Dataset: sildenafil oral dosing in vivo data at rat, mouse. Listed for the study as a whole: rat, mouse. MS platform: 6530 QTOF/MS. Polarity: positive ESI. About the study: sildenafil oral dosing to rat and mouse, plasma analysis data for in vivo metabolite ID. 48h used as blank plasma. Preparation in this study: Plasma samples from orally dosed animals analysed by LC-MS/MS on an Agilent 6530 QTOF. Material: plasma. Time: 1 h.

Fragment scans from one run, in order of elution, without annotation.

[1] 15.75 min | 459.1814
254.078 5
255.123 7
282.111 8
283.119 100
283.265 4
284.123 20
285.134 5
297.130 3
299.113 17
311.149 34
312.157 33
313.162 11
331.087 7
377.128 12

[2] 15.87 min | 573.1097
100.098 38
158.999 10
311.156 11
347.055 11
375.102 7
377.013 15
379.014 8
393.017 10
395.018 10
439.053 27
440.065 8
441.047 13
469.139 11
471.152 8
475.208 100
476.219 17
477.208 7
537.129 9

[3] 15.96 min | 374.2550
100.104 39
109.067 100
111.043 51
113.096 52
122.105 44
129.072 36
133.093 34
165.874 53
167.142 34
186.096 43
189.899 52
203.147 68
225.105 84
238.909 43
247.121 48
256.097 34
266.851 44
358.959 56

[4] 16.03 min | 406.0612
102.960 14
110.972 21
113.959 20
117.067 24
123.056 33
123.983 70
126.949 100
130.946 41
137.070 15
139.002 12
145.099 12
167.975 26
170.960 19
174.947 15
279.205 14
280.838 11
295.102 14
329.943 12

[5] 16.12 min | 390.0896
100.986 49
106.054 22
110.976 73
121.100 65
123.071 45
126.971 100
127.972 27
130.949 66
131.078 22
149.098 33
151.115 22
153.042 49
154.968 49
161.144 36
165.101 22
185.139 37
204.933 27
259.066 34

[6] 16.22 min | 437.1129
102.014 34
114.987 31
126.951 45
129.001 22
130.935 22
131.011 29
132.925 22
132.983 22
142.992 94
155.019 26
168.968 46
170.017 26
186.982 100
200.014 58
230.904 21
231.012 21
250.941 36
255.094 21

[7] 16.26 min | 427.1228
114.996 15
142.993 100
143.082 5
143.988 6
150.966 3
168.965 10
186.981 48
250.938 13

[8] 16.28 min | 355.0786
108.072 40
109.042 32
110.055 16
110.972 42
114.992 35
123.067 65
124.055 16
130.164 15
134.060 21
134.084 22
135.080 38
136.059 100
160.979 24
167.006 16
171.114 27
175.112 22
193.092 15
202.092 16

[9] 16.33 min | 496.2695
104.110 28
109.098 22
119.085 19
126.024 18
126.967 68
144.996 19
145.115 16
154.967 22
159.111 16
169.102 34
173.057 16
174.936 100
184.072 17
192.949 16
197.140 15
228.089 21
243.111 39
255.109 31

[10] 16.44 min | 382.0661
100.022 41
101.054 44
107.079 25
114.990 100
123.082 29
126.944 69
130.983 25
142.995 67
147.077 29
164.878 42
168.973 53
173.096 40
175.104 21
233.079 25
233.103 21
246.083 22
310.789 28
340.053 24

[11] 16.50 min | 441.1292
103.014 12
112.079 9
114.993 13
115.019 8
121.013 18
126.971 10
127.948 11
131.001 15
134.966 14
142.991 78
145.972 11
154.963 16
157.016 8
168.969 10
186.980 100
222.947 14
235.011 11
250.942 22

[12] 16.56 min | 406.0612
100.962 9
102.963 11
109.066 14
110.975 36
113.961 54
113.998 9
115.958 10
123.053 9
123.986 68
124.982 13
126.951 100
130.945 16
141.091 11
155.079 13
167.971 24
171.943 11
186.140 11
192.919 12

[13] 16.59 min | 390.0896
109.064 89
110.974 83
110.999 41
111.083 60
113.965 53
121.102 81
123.057 47
125.058 62
130.954 42
136.950 42
140.911 45
152.036 38
154.961 100
154.991 63
171.015 40
173.008 49
179.075 51
198.128 40

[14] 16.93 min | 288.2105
101.949 36
107.085 51
109.087 36
113.051 37
116.917 37
118.920 47
119.087 100
125.906 36
128.950 34
129.079 61
130.067 29
133.101 75
136.063 28
137.060 37
137.092 45
144.917 43
152.062 31
184.907 31

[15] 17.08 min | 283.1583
105.069 100
106.079 63
107.058 33
109.064 47
117.069 32
119.088 56
120.083 40
121.056 30
122.106 49
123.042 42
123.077 68
126.945 27
127.045 38
146.080 43
157.974 25
184.114 33
193.089 30
218.887 49

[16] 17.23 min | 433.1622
119.085 9
120.964 7
124.029 7
130.051 9
133.098 12
211.084 11
226.098 6
240.109 7
244.119 7
254.079 6
255.120 47
256.100 21
257.094 6
283.118 59
284.123 27
299.114 100
299.204 9
355.000 12

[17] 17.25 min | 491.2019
100.091 23
137.094 23
143.967 28
144.978 30
159.035 23
173.135 26
239.075 31
283.115 33
284.106 33
311.150 67
312.157 100
313.162 34
313.853 38
326.179 31
365.093 33
368.794 28
377.127 27
404.130 93

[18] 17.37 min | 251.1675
105.067 100
112.921 18
116.995 40
117.052 23
118.918 59
119.089 16
120.084 15
122.102 15
122.927 27
122.965 20
124.067 24
125.068 16
134.888 18
135.091 26
146.109 18
162.125 24
166.072 19
190.011 16

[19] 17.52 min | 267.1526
102.942 81
105.067 33
107.081 38
111.040 70
111.076 79
116.993 68
121.102 40
123.079 100
125.052 32
132.969 30
133.100 48
136.107 65
137.103 65
145.113 29
151.067 30
151.104 31
151.905 35
152.898 69

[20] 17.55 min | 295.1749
103.057 35
105.065 67
107.079 75
109.062 70
109.097 68
110.095 42
111.072 31
111.984 33
117.067 39
118.919 45
121.102 38
123.087 59
124.079 47
125.061 78
129.079 30
130.070 100
143.083 47
149.092 48

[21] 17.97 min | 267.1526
105.067 100
111.042 57
111.076 58
113.960 63
116.998 51
117.064 48
119.090 85
123.077 48
125.066 48
133.100 40
137.077 44
139.106 50
142.074 50
143.089 46
152.904 47
155.072 43
194.140 59
211.046 43

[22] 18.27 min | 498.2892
105.063 34
131.080 36
133.098 100
145.093 38
147.111 78
169.102 51
189.079 35
197.122 48
201.155 40
211.141 34
223.151 35
227.179 31
229.156 32
271.190 41
307.242 44
311.189 40
335.243 32
354.235 34

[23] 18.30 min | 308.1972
100.932 26
101.973 18
111.086 17
121.105 22
122.100 41
131.978 21
137.101 15
141.040 19
144.914 17
147.011 26
149.100 18
153.050 16
155.073 18
160.969 18
164.874 16
174.084 15
196.132 100
225.139 15

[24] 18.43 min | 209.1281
101.979 42
102.999 100
105.030 59
105.068 94
108.047 47
109.098 78
111.080 52
113.032 94
117.997 70
120.962 43
121.064 78
122.957 39
129.064 58
133.065 40
133.097 60
144.903 85
156.043 69
180.995 44

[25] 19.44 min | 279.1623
107.086 100
109.052 88
109.095 64
118.992 93
123.084 57
128.907 96
133.099 61
134.884 72
136.080 73
140.116 59
145.097 84
145.841 64
148.914 52
151.051 52
166.058 81
175.926 60
176.954 84
194.107 58

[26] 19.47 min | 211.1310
101.964 75
105.068 83
107.083 62
115.056 100
116.057 49
116.993 88
117.069 43
120.973 44
121.060 56
123.035 78
131.931 65
132.086 67
134.892 74
139.043 59
140.048 40
140.068 37
160.982 46
170.096 56

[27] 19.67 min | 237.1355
105.036 38
105.068 100
106.068 69
108.077 29
109.064 35
115.053 39
116.997 41
118.922 46
120.951 99
123.080 80
131.084 36
135.050 30
136.089 34
139.070 32
140.046 28
146.052 28
153.083 38
172.944 36

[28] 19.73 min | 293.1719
109.104 73
111.080 82
114.011 47
118.918 95
119.084 100
120.922 70
122.098 71
123.080 54
129.062 77
131.168 46
136.970 70
136.996 41
142.071 55
144.085 64
144.917 76
178.059 62
187.082 73
205.090 43

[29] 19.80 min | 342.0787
105.073 7
109.062 5
109.099 7
111.077 5
115.078 6
121.074 17
123.083 12
144.957 21
148.076 8
148.100 6
172.868 5
172.956 100
173.953 6
174.954 58
175.026 6
210.857 6
219.943 5
222.957 5

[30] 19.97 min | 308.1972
101.062 56
105.068 47
108.084 53
109.037 60
111.075 59
114.994 42
122.071 44
126.939 43
131.078 73
137.094 56
144.915 100
148.081 47
153.083 57
161.053 43
162.907 49
171.876 56
196.127 94
224.976 45

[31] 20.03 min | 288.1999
105.068 67
106.076 59
108.076 55
109.100 51
111.042 85
111.066 85
114.980 44
119.084 60
121.096 44
128.950 55
140.953 69
147.067 48
153.081 43
154.979 67
167.058 56
171.959 41
175.111 100
180.094 41

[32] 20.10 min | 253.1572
105.037 6
105.067 17
108.982 14
110.983 9
111.050 7
115.052 7
116.061 10
119.010 7
119.089 7
121.064 13
122.941 5
123.043 6
131.085 5
134.890 8
139.074 6
144.960 80
172.957 100
192.079 5

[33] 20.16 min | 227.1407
100.930 42
100.956 33
102.998 14
105.067 34
108.984 70
109.984 14
116.996 25
118.064 21
118.917 21
120.083 30
123.082 37
124.082 16
130.078 30
131.084 21
144.960 100
145.023 15
172.953 34
189.101 18

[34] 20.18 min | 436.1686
215.088 6
228.087 8
250.081 6
254.079 16
255.116 11
256.098 7
270.119 6
278.109 8
283.120 100
283.255 5
284.125 16
299.111 28
305.040 5
311.149 15
365.090 21
366.094 7
366.138 6
393.124 7

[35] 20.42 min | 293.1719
105.068 55
107.080 56
109.095 52
115.037 100
119.084 99
123.052 47
125.057 48
125.980 61
129.076 39
130.981 55
144.936 77
148.910 61
152.906 86
167.995 36
205.112 39
209.118 37
226.063 35
235.143 37

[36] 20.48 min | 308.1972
107.087 20
109.070 52
119.027 18
121.959 21
122.065 19
123.083 56
126.984 32
130.900 22
131.064 15
133.101 16
139.070 40
142.075 32
156.091 17
161.081 18
193.123 16
196.136 100
197.134 38
221.066 18

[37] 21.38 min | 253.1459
105.072 15
106.074 5
107.028 8
107.082 4
109.062 6
117.002 7
118.914 5
120.954 9
123.081 11
125.056 8
133.087 5
134.891 6
144.096 5
144.962 73
151.061 4
161.129 8
165.057 4
172.955 100

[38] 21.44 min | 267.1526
100.988 31
105.069 99
105.098 35
107.030 42
107.086 100
109.058 42
111.041 68
111.074 34
119.018 57
119.085 34
123.079 49
149.086 26
150.908 25
152.900 35
170.105 26
187.127 27
199.117 37
212.105 30

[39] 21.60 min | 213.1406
100.932 99
105.076 80
109.065 86
109.110 59
109.970 58
114.042 54
120.976 35
121.071 72
122.001 42
125.089 100
128.061 35
129.065 97
134.092 34
140.039 38
144.081 38
145.067 41
152.200 45
168.976 51

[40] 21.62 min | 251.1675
106.077 73
109.064 77
111.083 25
112.968 39
115.053 48
116.990 100
119.087 50
120.025 39
120.050 37
128.058 37
132.932 69
134.893 35
135.089 25
142.062 32
144.057 31
147.081 25
155.073 53
157.089 24

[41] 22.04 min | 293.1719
104.057 48
109.061 75
109.096 84
116.994 68
123.085 70
125.093 55
128.056 39
133.103 55
134.105 75
136.081 39
143.077 100
145.089 70
147.915 45
152.899 66
160.949 50
168.001 39
175.014 43
201.131 40

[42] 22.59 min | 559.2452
152.037 13
168.009 16
196.024 19
254.202 17
323.105 18
356.187 13
420.189 19
422.205 13
425.166 18
437.198 17
438.210 81
439.211 29
466.189 13
477.190 19
482.201 44
483.196 25
502.246 100
503.242 30

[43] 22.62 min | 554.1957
140.009 36
195.110 38
197.129 70
237.169 59
238.164 38
249.898 40
251.177 50
262.939 65
309.238 36
330.162 57
337.367 38
358.133 36
394.685 46
412.690 40
437.204 54
438.211 100
439.221 43
464.179 37

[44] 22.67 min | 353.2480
107.085 79
128.055 71
131.087 97
133.100 56
136.064 53
137.094 96
142.077 53
143.081 65
155.083 71
156.089 59
157.098 66
159.115 100
164.879 55
167.086 56
181.096 54
207.119 82
211.138 59
223.147 91

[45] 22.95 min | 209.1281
102.985 23
104.059 30
105.068 100
107.079 35
109.070 36
112.966 34
115.052 36
117.000 44
118.918 28
119.084 40
120.973 40
125.051 24
130.073 28
131.070 47
133.891 33
134.889 30
136.078 33
168.069 28

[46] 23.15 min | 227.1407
100.959 46
105.067 22
107.086 20
108.061 15
108.986 34
109.059 17
109.097 14
109.991 20
116.059 11
121.103 29
122.940 12
125.052 11
127.860 11
143.073 10
144.962 100
151.055 11
185.108 16
211.123 14

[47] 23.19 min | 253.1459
105.071 8
107.085 17
108.985 19
109.100 18
115.051 7
116.992 9
119.087 15
123.081 17
131.082 14
133.061 9
134.101 13
144.960 83
146.996 9
150.961 8
162.067 8
172.955 100
173.022 7
193.085 7

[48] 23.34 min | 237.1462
100.999 31
101.951 20
102.995 34
103.031 43
105.071 100
106.075 26
107.056 25
109.062 23
110.989 23
118.911 28
121.105 35
122.065 22
132.076 21
145.091 23
150.100 20
179.074 17
191.058 20
195.140 18

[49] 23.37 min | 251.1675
103.059 79
105.073 90
106.072 45
108.070 54
116.991 47
117.035 58
118.924 44
119.054 55
119.083 100
123.076 80
124.116 61
125.012 40
134.889 61
135.084 56
143.091 54
175.135 47
179.066 52
216.170 41

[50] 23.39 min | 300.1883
109.024 45
109.064 59
109.100 100
110.982 38
111.039 37
111.073 41
112.054 46
118.916 49
120.094 34
121.099 48
122.070 36
123.082 78
133.105 38
137.012 34
148.850 38
161.131 53
162.056 38
172.068 33

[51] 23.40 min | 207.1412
100.912 52
103.000 94
103.040 37
105.036 54
105.063 56
107.048 100
107.075 65
108.080 44
116.989 71
119.075 36
120.063 36
120.086 46
141.066 54
149.112 36
164.102 42
172.109 47
179.069 40
183.076 47

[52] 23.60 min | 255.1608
105.069 11
108.980 12
111.041 4
119.088 6
120.083 5
121.070 6
123.078 5
133.102 4
135.081 59
136.082 15
144.960 90
145.061 4
145.963 6
146.956 15
172.956 100
173.073 4
173.959 11
174.952 24

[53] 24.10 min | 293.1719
105.035 35
105.065 77
106.041 49
107.087 69
108.056 100
123.081 83
129.069 71
130.976 35
133.087 38
135.980 36
141.074 41
143.083 35
144.082 68
147.104 54
152.901 34
157.096 48
162.901 51
187.116 37

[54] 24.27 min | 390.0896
101.059 33
108.959 15
109.067 18
110.979 34
120.082 28
123.055 87
124.083 17
125.059 20
126.970 100
133.099 19
145.066 26
147.123 21
150.128 34
161.095 33
169.088 49
175.106 19
239.099 21
255.207 24

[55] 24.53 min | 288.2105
101.062 26
105.067 42
107.087 96
108.087 31
109.067 64
109.100 100
111.041 41
111.075 58
112.006 26
113.961 24
119.087 49
121.098 31
123.105 91
139.078 40
141.052 29
149.131 73
151.110 25
274.127 28

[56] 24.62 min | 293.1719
107.082 100
110.976 44
111.078 91
114.996 56
118.922 51
123.077 58
128.056 58
131.075 53
134.094 37
139.032 36
147.115 68
161.095 46
175.099 37
184.111 37
186.127 46
206.102 56
209.110 38
214.827 41

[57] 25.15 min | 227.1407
100.934 30
100.958 16
105.069 50
106.070 19
106.939 17
107.091 30
108.984 85
109.943 22
111.077 48
116.990 15
119.043 19
119.079 24
120.958 19
121.000 24
122.074 18
123.079 30
144.958 100
172.954 36

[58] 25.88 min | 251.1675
104.110 51
105.069 100
107.080 94
109.051 60
116.943 41
116.995 78
117.065 99
118.913 46
119.087 69
121.068 48
123.085 93
131.073 43
133.106 98
134.888 60
137.095 37
147.072 57
147.095 41
149.090 37

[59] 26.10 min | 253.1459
107.077 6
108.082 13
108.931 7
108.982 7
109.063 13
111.047 12
111.070 10
116.996 16
119.081 15
123.083 14
131.084 9
136.083 8
137.098 14
143.089 11
144.961 94
145.030 7
167.849 8
172.955 100

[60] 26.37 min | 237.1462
102.996 40
105.069 100
109.062 35
111.046 25
116.993 39
119.088 56
121.062 33
121.095 29
123.088 32
124.079 30
127.073 25
134.069 22
135.075 22
136.067 27
139.057 28
149.075 26
153.063 23
166.060 33

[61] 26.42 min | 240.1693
100.929 86
104.060 66
105.072 75
107.081 71
108.046 69
108.976 96
109.084 56
110.092 99
114.979 92
116.989 56
118.071 80
119.084 80
120.905 61
128.055 100
152.896 57
155.118 88
159.077 60
195.147 76

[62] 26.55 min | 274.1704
100.929 49
102.031 44
105.030 28
105.067 30
106.069 31
108.984 35
110.989 36
111.078 34
117.064 70
123.084 29
131.084 31
133.096 32
146.951 51
148.905 37
163.075 47
172.954 100
174.949 83
175.105 37

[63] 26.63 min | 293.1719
105.053 60
107.044 33
109.064 42
109.092 43
121.099 53
123.083 100
123.118 44
125.038 41
127.053 46
130.023 81
131.091 42
134.102 34
134.889 54
151.921 31
154.904 49
161.102 49
178.901 38
219.036 38

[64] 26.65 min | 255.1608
105.071 7
107.085 6
108.984 12
109.101 3
119.084 3
120.957 4
123.077 4
144.960 100
145.965 11
146.958 19
171.969 3
172.956 100
173.955 6
174.951 15
175.003 3

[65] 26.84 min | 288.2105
105.062 79
107.078 83
108.075 39
109.102 100
115.033 49
117.068 42
121.100 68
123.083 75
123.114 60
131.085 61
133.095 57
139.080 51
142.068 33
150.133 36
153.086 35
155.113 70
156.863 34
174.014 36

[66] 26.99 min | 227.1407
100.933 31
100.957 47
101.972 50
105.069 52
107.085 65
108.058 36
108.985 82
110.088 26
113.058 27
116.056 55
119.081 68
121.073 28
121.099 27
123.079 80
131.067 38
133.095 28
135.076 28
144.961 100

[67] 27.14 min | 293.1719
105.067 49
106.036 23
107.087 17
114.094 18
119.082 36
123.078 100
125.052 20
139.071 34
142.078 20
149.133 21
154.116 31
160.037 19
161.066 19
164.107 38
179.093 17
193.079 17
213.107 18
266.115 16

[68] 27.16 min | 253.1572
105.070 40
107.080 8
108.986 8
116.995 7
119.087 11
120.085 8
121.098 11
123.084 25
125.035 10
129.071 8
134.888 9
135.096 12
137.100 13
144.960 81
152.900 12
153.052 7
155.115 11
172.956 100

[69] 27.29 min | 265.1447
105.069 23
106.076 19
107.053 14
117.065 12
120.083 11
123.080 34
134.895 12
141.070 11
143.081 13
144.919 46
145.090 15
146.087 10
147.072 12
152.061 36
153.069 100
171.111 13
177.054 14
181.073 11

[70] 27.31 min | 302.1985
101.054 24
105.072 83
109.064 28
109.099 28
114.943 24
121.098 100
125.063 54
125.106 31
130.006 45
134.095 32
134.890 31
137.086 91
145.099 28
147.111 23
156.906 37
157.095 35
158.099 28
163.106 32

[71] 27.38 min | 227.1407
100.939 33
101.030 12
105.067 100
105.109 10
106.075 23
107.048 20
108.986 13
109.066 24
109.096 11
119.086 29
120.958 11
123.077 15
124.046 20
129.068 10
131.089 19
138.918 11
144.958 45
153.046 11

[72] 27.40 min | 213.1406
100.932 31
105.073 52
106.960 45
107.088 91
108.047 62
109.060 100
109.105 80
111.035 59
114.944 35
115.055 46
120.961 72
121.061 32
131.925 85
133.024 35
133.926 41
141.048 30
154.056 51
174.073 33

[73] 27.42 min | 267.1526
105.067 40
107.084 45
108.909 67
111.046 42
111.072 48
112.071 39
119.035 51
119.081 68
120.078 34
123.080 65
131.093 29
134.983 36
137.060 38
137.097 79
151.908 28
158.972 66
165.121 30
186.971 100

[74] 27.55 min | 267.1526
101.015 25
105.068 100
105.102 22
107.081 45
108.059 13
109.098 12
112.075 14
117.069 17
119.090 22
123.082 45
127.977 12
130.078 24
135.088 24
137.095 38
152.900 15
155.067 28
174.952 13
186.969 22
